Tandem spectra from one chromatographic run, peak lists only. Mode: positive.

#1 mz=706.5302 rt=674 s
mz,intensity
117.0986,9
186.1367,9
273.2035,10
313.2213,11
351.2472,10
371.2641,8
380.2695,17
389.2747,18
409.2944,16
409.7945,13
438.3139,24
438.8163,12
447.3222,22
467.3397,23
468.3438,10
496.3534,13
496.8618,19
505.3689,9
525.3872,15
526.3835,9
554.4016,9
554.9068,8
555.4103,9
563.4156,12
583.9355,8
621.4574,22
679.5056,20
706.5302,999

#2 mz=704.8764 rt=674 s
mz,intensity
175.1452,443
186.1363,335
313.2151,488
322.2266,346
331.2303,324
351.2510,416
371.2628,494
380.2705,932
380.7713,308
389.2769,744
409.2942,766
409.7961,376
438.3136,628
438.8160,347
447.3210,784
467.3385,999
467.8416,495
496.3611,587
503.3542,383
505.3706,572
525.3842,562
545.3986,311
554.4039,347
563.4113,608
583.9318,469
621.4571,783
679.5065,708
680.5049,321

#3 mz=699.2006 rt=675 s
mz,intensity
117.0991,283
175.1437,333
186.1361,581
313.2229,300
331.2329,259
332.2376,265
342.7375,271
351.2457,518
380.2715,910
380.7689,380
381.2748,270
389.2765,386
409.2928,657
409.7993,375
438.3167,999
438.8171,424
447.3231,501
448.3206,354
466.3318,257
467.3388,631
467.8436,421
496.3602,646
496.8665,295
497.8730,283
505.3678,737
525.3841,726
525.8904,448
583.4258,283

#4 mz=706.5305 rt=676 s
mz,intensity
117.0978,11
175.1438,6
186.1373,7
233.1908,8
313.2191,6
351.2483,8
371.2644,6
380.2717,13
380.7712,6
389.2756,14
409.2944,16
409.7930,10
438.3150,16
438.8189,12
447.3237,13
467.3375,24
467.8415,7
496.3629,16
505.3658,12
525.3856,10
525.8879,10
554.4086,9
563.4120,11
612.4590,6
621.4587,9
679.5052,10
680.5040,6
706.5302,999

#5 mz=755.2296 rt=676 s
mz,intensity
157.1189,20
172.1199,27
179.1315,19
197.1271,20
233.1934,16
361.2440,17
395.2749,19
395.7815,16
409.2999,27
409.7938,20
447.3215,17
453.3255,21
467.3505,33
482.8468,20
496.3740,19
510.8831,18
540.8959,16
569.9128,17
570.4183,16
621.4577,21
706.1951,127
706.5265,154
706.8630,158
707.1929,97
707.5290,43
707.8592,43
709.5259,31
755.2313,999

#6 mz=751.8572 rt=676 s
mz,intensity
175.1460,74
197.1300,97
351.2477,79
366.7554,61
395.2771,99
419.2896,63
424.2964,89
424.7994,117
447.3198,115
453.3212,115
467.3412,153
477.3340,70
482.3440,70
496.3695,77
511.8683,105
525.3780,99
540.8996,60
627.4609,63
706.1942,789
706.5308,999
706.8612,776
707.1963,549
707.5322,214
707.6193,74
707.8627,71
707.9031,75
737.5505,73
750.2330,101

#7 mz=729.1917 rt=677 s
mz,intensity
157.1166,44
193.0302,46
255.0700,48
292.1791,53
415.2929,48
689.1996,58
689.2477,47
689.5307,47
690.0037,46
702.8202,44
704.8401,51
705.4944,52
706.1940,999
706.5300,976
706.8627,646
707.0486,63
707.0949,58
707.2011,410
707.3427,60
707.5292,254
707.8708,81
725.1675,44
725.2029,46
725.5439,67
725.8692,50
726.2042,86
727.1981,45
727.5186,49

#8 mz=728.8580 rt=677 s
mz,intensity
205.1664,41
373.2589,70
446.3169,34
499.3373,35
621.4688,34
623.4924,39
687.8372,37
689.2432,34
701.1968,35
704.9299,36
706.1898,805
706.5275,999
706.6172,82
706.8619,402
707.1951,397
707.5300,173
707.8606,60
708.1967,35
715.0199,34
719.2310,39
719.8975,45
725.1964,66
725.5427,66
725.8781,86
726.2154,49
726.2713,41
726.5349,89
726.8671,43

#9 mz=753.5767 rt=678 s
mz,intensity
157.1120,48
186.1349,75
215.1606,52
351.7501,49
380.2701,58
389.2823,69
395.2734,69
409.2964,95
409.7984,64
424.3001,55
447.3274,80
453.3197,101
467.8416,59
477.3302,51
482.3458,67
511.3612,52
540.3964,63
569.4130,62
621.4615,54
651.4669,55
679.5056,61
706.1908,791
706.5280,999
706.8629,513
707.1957,159
707.5328,124
707.8676,53
750.5525,50

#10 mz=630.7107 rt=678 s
mz,intensity
115.9143,114
161.1338,110
199.1038,126
221.0158,169
255.0678,112
289.0100,117
294.9582,185
333.2062,137
339.1109,112
362.2527,132
364.2495,132
367.8972,124
377.2447,116
409.1531,119
409.3019,114
411.2871,117
425.7899,124
446.8336,146
453.3287,233
475.3332,114
489.3510,132
490.5934,117
510.8554,114
524.3652,212
524.8751,116
620.4433,133
621.3350,124
630.7092,999

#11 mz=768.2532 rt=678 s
mz,intensity
101.1016,446
115.0810,305
215.1534,383
244.1837,355
249.1889,380
313.2201,380
380.2741,308
388.2694,339
405.2740,421
422.3004,371
438.3086,559
438.8208,368
446.3097,361
453.8210,305
475.3459,355
489.3509,324
489.8489,411
548.4023,368
554.9254,393
563.4208,342
570.9099,364
649.9780,289
706.5287,562
720.8685,999
721.2050,858
721.5329,446
737.5632,320
765.2386,540

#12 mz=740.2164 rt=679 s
mz,intensity
108.0907,54
121.0971,42
137.1163,43
157.1304,63
175.1470,84
215.1579,57
375.2559,59
389.2853,41
447.3236,42
460.8254,50
467.3370,68
496.8645,49
505.3832,56
621.4503,52
625.9564,59
665.4821,71
683.8953,60
696.2093,42
700.2474,50
720.8752,105
721.1937,80
721.5308,74
725.5056,44
736.8026,44
737.2903,62
737.5465,56
738.5623,43
740.2180,999

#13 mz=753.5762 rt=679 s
mz,intensity
99.0865,84
115.0809,84
179.1284,57
313.2263,79
335.2319,57
380.2720,107
389.2750,97
395.2815,83
419.2889,106
424.2985,82
431.3039,75
447.3238,99
453.3233,91
460.3356,56
468.3436,61
477.3370,85
491.3451,66
496.3584,78
540.8844,92
549.3939,61
570.4160,61
706.1926,656
706.5268,999
706.8572,464
707.1974,133
707.5264,110
737.5571,86
750.2188,68

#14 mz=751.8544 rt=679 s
mz,intensity
115.0824,87
357.2478,84
361.2459,91
389.2740,100
395.2776,104
402.7811,92
409.2914,100
424.7950,94
425.3123,99
431.3154,80
438.8289,79
447.3231,133
467.3380,118
477.3348,80
482.3421,107
482.8451,121
496.3632,88
512.3696,90
569.4163,90
621.4626,100
627.4525,84
651.4675,123
706.1920,774
706.5250,999
706.8597,732
707.1961,265
707.5314,242
707.8683,130

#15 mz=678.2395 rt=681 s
mz,intensity
108.0924,77
352.2860,83
359.2454,78
362.2586,87
364.2425,84
367.2437,128
391.9284,77
403.2725,113
410.2816,106
429.9825,75
430.3082,72
431.3109,72
446.0038,71
453.8194,106
460.8136,84
469.6743,80
475.3266,84
483.3263,71
539.3960,72
575.3954,72
577.4000,98
577.9160,95
593.4266,82
607.9363,105
642.5508,100
655.1295,72
675.4706,73
678.2368,999

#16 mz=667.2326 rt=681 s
mz,intensity
90.9794,83
115.0866,92
144.0882,82
160.9766,81
172.1279,100
179.1384,90
186.1369,79
219.1496,98
226.9686,86
308.1888,83
336.2271,79
344.0290,93
366.7639,81
437.8422,82
512.3459,79
526.3649,111
542.3782,79
571.7769,83
597.8272,82
612.4395,91
635.4651,80
652.9636,89
657.4926,153
663.7096,86
663.7448,84
663.9866,121
664.4896,84
667.2288,999

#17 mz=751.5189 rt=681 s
mz,intensity
117.0977,128
230.1619,149
364.2536,126
380.2709,154
389.2725,121
395.2702,164
395.7739,139
402.2838,121
402.7864,147
409.2888,244
424.2942,264
424.8032,271
453.3271,146
453.8194,130
460.3229,120
467.3385,187
467.8413,129
482.3420,165
547.3934,126
706.1901,999
706.5231,983
706.8598,607
707.1939,411
707.5268,161
725.5309,161
725.8632,126
726.8558,120
737.5369,135

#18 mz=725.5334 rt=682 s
mz,intensity
115.0827,58
116.0913,53
371.2580,50
380.2677,75
380.7680,71
409.2884,61
447.3200,76
467.3501,80
496.3580,75
505.3601,49
525.3799,50
548.3894,48
621.4561,55
679.4931,52
680.5128,72
706.1893,395
706.2609,61
706.5224,549
706.8585,213
707.1841,54
707.5257,54
718.2403,47
720.7305,47
721.5391,54
721.8790,115
722.5117,47
722.7629,74
725.5357,999

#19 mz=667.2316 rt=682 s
mz,intensity
90.9797,77
144.0928,86
158.9717,275
186.1367,80
194.1268,97
260.1862,102
315.2130,79
352.2404,117
396.2760,78
417.2904,117
447.3351,85
453.3130,79
459.9915,82
460.3469,89
467.3283,130
475.3406,82
490.3447,164
504.3509,116
507.3668,136
519.3616,182
525.8788,95
526.3712,86
546.9472,78
613.4254,85
663.4691,79
664.7242,81
665.0369,79
667.2325,999

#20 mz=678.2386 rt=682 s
mz,intensity
90.9792,78
107.9744,100
144.0808,76
327.2482,142
366.7632,86
382.2552,73
388.2800,81
395.2921,79
396.2595,80
402.2831,75
427.1846,107
443.1613,75
460.8406,74
461.3310,73
493.3991,86
498.8390,84
504.3621,74
547.9007,74
554.3926,73
554.9171,123
563.4069,139
568.6996,78
578.8903,85
633.8913,89
649.4600,95
660.2368,79
666.9814,87
678.2333,999

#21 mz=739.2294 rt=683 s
mz,intensity
161.1235,278
186.1381,381
313.2159,306
351.2477,386
375.2585,445
380.2691,525
389.2756,450
402.2861,698
409.3011,450
430.2909,286
431.3037,687
438.8170,417
447.3214,412
460.3333,618
489.3523,507
503.3491,324
518.3707,394
547.3883,340
621.4541,322
634.4620,448
640.4651,420
665.4695,293
735.8735,479
736.5303,337
736.7751,999
737.0247,327
737.2703,520
737.5403,443

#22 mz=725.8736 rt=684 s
mz,intensity
117.0976,33
186.1355,26
371.2578,21
380.2677,35
381.7629,23
389.2745,25
400.7865,29
409.2944,35
437.3048,25
438.3130,32
439.3150,22
447.3175,44
467.8402,46
496.3644,42
506.3748,23
525.3827,21
526.3912,24
554.4060,36
563.4135,31
621.4579,28
670.4879,28
683.2596,22
689.2434,25
706.1886,106
706.5221,67
706.8549,52
707.1934,23
725.8748,999

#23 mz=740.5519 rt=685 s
mz,intensity
115.0836,11
342.2400,10
351.2473,11
373.2587,15
375.2587,12
380.2751,16
389.2710,12
402.7896,13
409.2923,22
431.3143,13
431.8143,10
433.3057,10
438.3090,15
460.3282,17
467.3390,10
489.3549,13
496.3648,11
496.8631,9
518.3716,22
525.3787,18
563.4047,11
607.4391,11
665.4741,17
680.5012,11
726.0217,10
736.7728,10
737.5524,14
740.5523,999

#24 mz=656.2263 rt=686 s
mz,intensity
115.0851,92
316.2018,74
356.0058,79
367.9271,77
371.2521,77
381.3636,77
389.2579,108
402.9392,71
436.2808,75
446.3205,70
455.3237,103
470.1454,78
475.0244,80
489.3560,70
507.3779,72
526.8665,84
527.3628,69
538.3869,75
540.3913,127
551.3887,80
561.8959,74
571.3840,75
575.8978,76
621.4532,70
626.8316,89
635.9932,70
647.6981,81
656.2263,999

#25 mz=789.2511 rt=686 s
mz,intensity
115.0802,40
117.0994,50
230.1716,40
247.8427,36
253.1804,33
291.8656,33
315.2057,36
330.2365,32
371.2678,35
388.7712,43
419.2820,37
438.8178,33
475.3230,45
521.3547,37
541.3965,44
569.9190,57
651.4702,36
725.5391,51
726.1951,61
740.2108,148
740.5524,241
740.8865,227
741.2155,100
741.5499,118
741.8895,56
750.4795,32
755.7497,33
789.2509,999

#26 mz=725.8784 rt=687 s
mz,intensity
99.0875,16
117.0989,19
331.2365,12
351.2490,15
380.2708,27
380.7787,17
389.2770,25
409.2939,19
409.7969,19
429.3039,16
438.3175,13
438.8222,16
447.3211,38
467.3392,20
495.3509,13
496.3626,19
496.8656,15
505.3716,15
525.3868,17
583.4293,16
621.4633,13
679.5051,42
680.5120,12
706.1937,26
706.5263,15
706.8640,26
722.3597,12
725.8788,999

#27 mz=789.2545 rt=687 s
mz,intensity
150.1048,35
315.2141,50
350.7417,38
366.2489,57
395.7740,51
405.2684,67
409.2924,36
439.3983,35
446.3189,57
458.8278,42
461.3338,39
467.3355,56
489.3514,38
504.3621,38
522.3698,51
562.4116,48
569.9297,41
725.5407,75
726.2072,45
740.2209,107
740.5554,305
740.8949,197
741.2277,84
741.5497,55
741.8746,80
742.2544,35
763.5554,39
789.2535,999

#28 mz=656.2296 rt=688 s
mz,intensity
90.9838,94
289.0344,92
331.7063,100
336.2258,95
366.7589,139
380.2711,97
401.9398,95
417.9633,90
431.8012,143
438.3363,90
444.6521,101
460.3142,92
467.3454,99
468.3430,135
497.8450,95
518.3745,120
520.3499,97
525.3821,177
533.3775,137
554.9290,94
560.7490,97
606.9557,102
612.9309,114
621.9461,91
637.2486,110
649.5538,102
651.9120,106
656.2327,999

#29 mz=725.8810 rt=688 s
mz,intensity
117.0979,15
157.1351,12
273.2028,10
313.2166,10
331.2290,9
371.2651,20
380.2734,13
380.7719,11
389.2778,18
409.2928,32
438.3180,26
438.8211,12
439.3237,11
447.3217,27
467.3412,35
467.8413,14
496.3651,28
496.8593,18
505.3714,19
525.3871,15
525.8867,11
554.4091,18
563.4188,9
611.4526,11
621.4658,13
679.5098,17
680.5083,11
725.8813,999

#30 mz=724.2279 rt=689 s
mz,intensity
175.1419,299
186.1358,511
313.2190,476
331.2279,472
380.2672,444
380.7698,313
389.2772,488
400.2856,311
409.2948,548
409.7990,626
438.3160,624
438.8156,866
439.3196,327
447.3223,766
467.3407,999
467.8441,449
496.3634,571
505.3695,598
525.3866,430
545.4074,293
554.4069,407
554.9090,384
563.4144,711
564.4185,410
583.4400,470
679.5070,440
721.2024,302
721.8760,439

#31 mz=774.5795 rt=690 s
mz,intensity
117.1009,65
134.0285,42
163.0075,68
285.7073,42
313.2151,53
409.2950,46
410.2917,43
424.3183,44
460.3313,46
467.3415,43
482.3378,51
482.8346,53
525.3915,65
540.8889,47
547.4183,43
626.4741,50
684.8889,42
725.5414,283
725.8735,278
726.2093,396
726.5482,183
726.6444,52
726.8710,84
727.2069,50
747.8577,51
754.8858,104
755.2468,55
774.5772,999

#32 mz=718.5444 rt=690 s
mz,intensity
117.0972,326
157.1124,268
186.1383,221
197.1282,180
233.1892,307
313.2188,286
331.2260,208
380.2699,500
380.7751,253
389.2771,758
409.2910,385
409.7955,281
438.3160,999
438.8214,239
447.3183,404
466.3247,208
467.3408,567
467.8407,417
496.3585,429
496.8653,193
497.3715,231
505.3666,361
524.3766,230
525.3849,383
526.3892,195
554.4031,183
563.4094,197
621.4622,246

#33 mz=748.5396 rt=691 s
mz,intensity
313.2186,71
433.2980,61
460.3351,61
547.1689,58
645.2473,61
675.9592,78
678.2502,67
704.0315,71
705.2611,57
706.1900,60
706.8705,71
714.7516,57
714.9973,61
715.1577,69
722.8285,69
725.5463,591
725.8765,999
726.2111,512
726.4261,62
726.4836,89
726.5396,284
726.6270,61
726.8729,188
727.2185,90
727.4699,76
727.5346,61
745.5563,149
746.0559,67

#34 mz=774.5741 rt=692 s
mz,intensity
118.1027,30
195.1631,31
235.1801,28
281.8677,30
373.2716,35
389.2652,31
409.2953,43
413.2909,37
453.1311,30
453.3179,31
467.3314,42
525.3876,54
540.8942,31
545.3908,31
554.9189,35
561.3986,34
692.4914,31
725.5331,160
725.8718,314
726.2070,333
726.5370,124
726.6154,33
726.8732,65
727.2026,59
736.5124,34
767.5587,38
772.5013,30
774.5718,999

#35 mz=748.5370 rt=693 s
mz,intensity
87.0462,47
117.0981,61
166.1066,42
173.1411,48
191.0204,40
196.0928,39
249.1245,42
380.7641,53
400.2919,42
409.1826,45
489.3493,78
677.9880,42
706.5140,84
707.7657,39
715.0206,43
725.1993,52
725.5364,606
725.8704,999
726.2048,457
726.5374,348
726.8657,117
727.4916,44
727.5488,49
728.0472,45
734.3936,54
744.8848,66
745.7780,47
746.7990,42

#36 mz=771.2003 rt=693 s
mz,intensity
175.1435,70
351.2489,69
366.2483,71
366.7554,137
371.2490,75
395.2682,70
409.2815,84
419.2859,74
438.3093,95
460.3327,116
467.8379,84
478.3241,79
483.3512,75
496.3588,78
511.3691,98
525.8763,70
540.3881,123
583.4221,70
622.4586,101
725.1067,79
725.2706,106
725.5352,819
725.8710,999
726.0039,75
726.2074,472
726.3511,84
726.5460,277
726.8809,100

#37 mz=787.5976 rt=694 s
mz,intensity
117.0968,260
299.2127,192
389.2766,205
410.7897,182
417.2880,273
453.3438,202
453.8199,218
487.8476,182
504.3544,258
521.3447,180
533.3722,238
554.3973,263
562.4031,197
621.4510,250
649.4799,258
656.9885,180
714.7565,187
726.8627,180
732.4743,185
740.2128,911
740.5500,999
740.8882,766
741.2261,516
741.5571,402
741.8886,425
744.2549,195
783.5462,243
784.2504,281

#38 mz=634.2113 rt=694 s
mz,intensity
90.9813,176
131.0368,178
158.9727,134
163.0034,145
207.0435,163
217.0154,152
226.9634,158
235.0282,143
268.1579,145
279.0086,136
284.1928,125
293.1978,132
294.9536,141
329.2214,152
371.2411,176
374.7644,130
381.2734,130
417.7940,147
423.3018,136
433.2807,147
453.3311,147
461.3264,143
465.2603,176
474.8286,130
478.3379,128
504.3486,143
599.2819,143
634.2112,999

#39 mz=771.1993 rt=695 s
mz,intensity
117.0973,97
294.9591,73
337.2279,81
380.2750,71
419.2897,116
453.3172,75
466.3248,79
467.3372,78
482.8377,78
496.8676,71
505.3673,83
525.3774,99
525.8846,80
681.5304,71
709.5103,105
724.6416,69
725.5414,839
725.8728,999
726.1048,74
726.2081,482
726.3549,83
726.5453,304
726.8878,129
727.2096,92
728.7770,73
757.5668,86
767.5652,73
769.2428,101

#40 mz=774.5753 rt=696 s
mz,intensity
337.2353,25
395.2781,36
409.2830,25
419.2830,19
424.2999,37
438.8100,30
447.3217,23
482.3479,29
482.8419,21
496.3625,34
511.3763,24
516.3686,30
525.3854,30
598.9551,24
621.4456,34
627.9829,21
656.9655,19
679.5057,23
725.5399,108
725.8731,205
726.2047,121
726.5368,120
726.8669,43
727.2119,27
727.5497,23
771.7253,28
772.6810,21
774.5757,999

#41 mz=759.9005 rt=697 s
mz,intensity
175.1384,56
184.9890,36
221.0287,35
235.1931,39
315.2125,52
322.2254,38
402.7957,36
438.8138,62
447.3180,41
451.8218,38
467.3441,67
467.8568,42
480.9833,40
487.6813,35
489.8548,43
496.3565,90
605.4380,69
621.4540,40
634.4545,51
634.7097,42
659.2942,38
663.9888,37
692.7578,35
705.5305,36
725.7481,41
737.5420,37
740.5521,97
759.8976,999

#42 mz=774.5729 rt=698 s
mz,intensity
197.1247,20
313.2140,19
366.2584,20
409.2827,29
424.7919,21
431.3054,22
438.3162,22
451.3776,16
453.3243,17
453.8202,21
489.3410,21
496.3537,25
505.3625,22
518.3723,33
525.3773,25
540.3842,19
583.4254,16
594.4272,16
641.4732,17
725.5395,100
725.8757,92
726.2083,101
726.5418,35
727.2144,22
767.5587,31
769.6602,18
772.6068,16
774.5742,999

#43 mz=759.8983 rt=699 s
mz,intensity
117.1011,51
175.1420,36
179.1305,31
217.2468,30
223.8243,28
233.1879,43
247.8498,34
277.2116,29
344.2394,41
409.7910,39
431.8072,59
433.8705,26
438.3001,40
438.8251,30
447.3176,31
460.3339,72
496.3654,35
505.3639,37
517.3622,34
518.3802,32
533.8608,28
563.4099,37
576.4097,31
621.4471,29
679.4961,28
720.0333,26
720.5615,27
759.8992,999

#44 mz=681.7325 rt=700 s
mz,intensity
193.0949,91
201.1356,82
243.1699,77
279.1831,109
330.7324,93
352.2615,77
372.9167,82
374.2475,82
397.1064,78
407.9429,92
446.2972,150
453.3105,76
454.9755,77
459.9833,83
460.3288,80
470.3259,78
497.8396,79
505.4401,77
512.8594,83
515.1039,86
570.8977,91
584.4049,107
620.4183,85
651.5006,79
656.4676,91
667.5723,79
681.7321,999

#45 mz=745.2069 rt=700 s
mz,intensity
117.0944,62
186.1302,95
351.7542,66
380.2654,100
389.2682,62
438.3037,77
438.8137,55
447.3186,58
460.3213,57
467.3395,61
487.3738,49
496.3428,68
506.3582,70
525.3731,82
525.8694,52
554.4048,58
554.8962,52
563.3998,97
583.4105,50
706.3502,59
725.5229,156
725.8619,277
726.1993,220
726.5259,102
729.7353,51
737.1273,53
737.5243,100
745.2076,999

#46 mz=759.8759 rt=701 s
mz,intensity
115.0779,26
197.1160,28
317.1981,23
342.2379,21
371.2564,23
373.2578,30
380.2620,27
390.2715,28
402.2749,48
431.2933,25
438.2973,32
438.7965,33
460.3174,31
488.8258,25
489.3355,24
489.8297,41
491.3248,24
491.3542,24
505.3512,31
518.3638,53
524.3488,33
525.3667,23
547.3694,24
554.8914,26
576.4064,22
612.9360,29
679.4802,26
759.8766,999

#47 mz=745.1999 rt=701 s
mz,intensity
186.1303,60
218.9078,41
284.1776,37
311.1849,41
349.2698,44
351.2321,60
373.2458,48
380.2587,45
389.2603,74
438.3010,97
467.3194,54
496.3503,43
496.8367,76
525.3586,42
545.3852,46
553.3856,41
622.4442,41
624.3055,37
679.4638,42
703.4944,53
703.7601,41
725.5217,148
725.8470,141
726.1837,99
726.5203,52
737.5257,62
738.5293,48
745.2017,999

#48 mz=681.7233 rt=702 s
mz,intensity
118.9717,120
201.1331,122
252.9983,141
285.1772,136
322.2200,125
345.2479,132
364.2410,122
367.7399,130
377.2512,127
388.2763,120
417.2760,220
417.9441,122
432.2875,136
450.3037,139
455.3175,149
517.0123,137
522.3554,127
540.8587,134
548.3574,130
548.8835,125
562.8820,187
570.3871,132
572.7255,127
591.9090,125
658.4371,139
662.7291,163
663.0157,139
681.7216,999

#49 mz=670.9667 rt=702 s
mz,intensity
117.0970,112
133.0936,137
183.0954,118
204.0731,115
277.0412,115
294.9474,195
375.2460,112
381.7513,117
401.2958,115
401.9293,129
402.2856,115
417.2717,168
429.3080,110
439.2699,110
446.3189,122
468.3690,154
475.3300,125
490.8160,124
510.1644,110
522.0192,127
614.9479,141
633.9240,135
649.1098,113
655.4614,117
667.4160,185
668.1239,144
668.4260,186
670.9595,999

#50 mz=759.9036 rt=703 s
mz,intensity
233.2058,17
295.2184,28
402.2824,30
408.2899,18
409.2999,27
433.3020,24
437.3130,23
438.3156,20
447.3208,29
460.3308,31
460.8430,43
467.3428,21
467.8392,22
489.3546,23
496.3584,24
518.3976,19
525.3787,33
525.8937,23
547.4101,21
554.4088,21
555.4091,25
583.4266,20
612.9362,21
679.5012,18
693.5284,18
737.5637,18
740.5627,19
759.9050,999

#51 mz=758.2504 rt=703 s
mz,intensity
117.0989,531
175.1430,659
186.1323,414
380.7727,437
389.2723,570
409.8004,484
429.3055,546
431.3062,484
433.3044,410
438.3149,441
460.8238,679
467.3392,539
467.8397,628
489.3505,492
490.3617,457
505.3671,441
506.3687,421
576.4099,500
583.4319,468
612.4486,542
679.5057,394
680.5172,402
721.2600,425
723.5441,999
724.5366,402
737.5609,656
740.5392,550
755.2297,464

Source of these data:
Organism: Mus musculus
Instrument: maXis
Treatment: drinking water only (control)
Method: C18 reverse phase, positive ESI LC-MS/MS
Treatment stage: Post-treatment
Material: feces
Time: day after treatment: d17
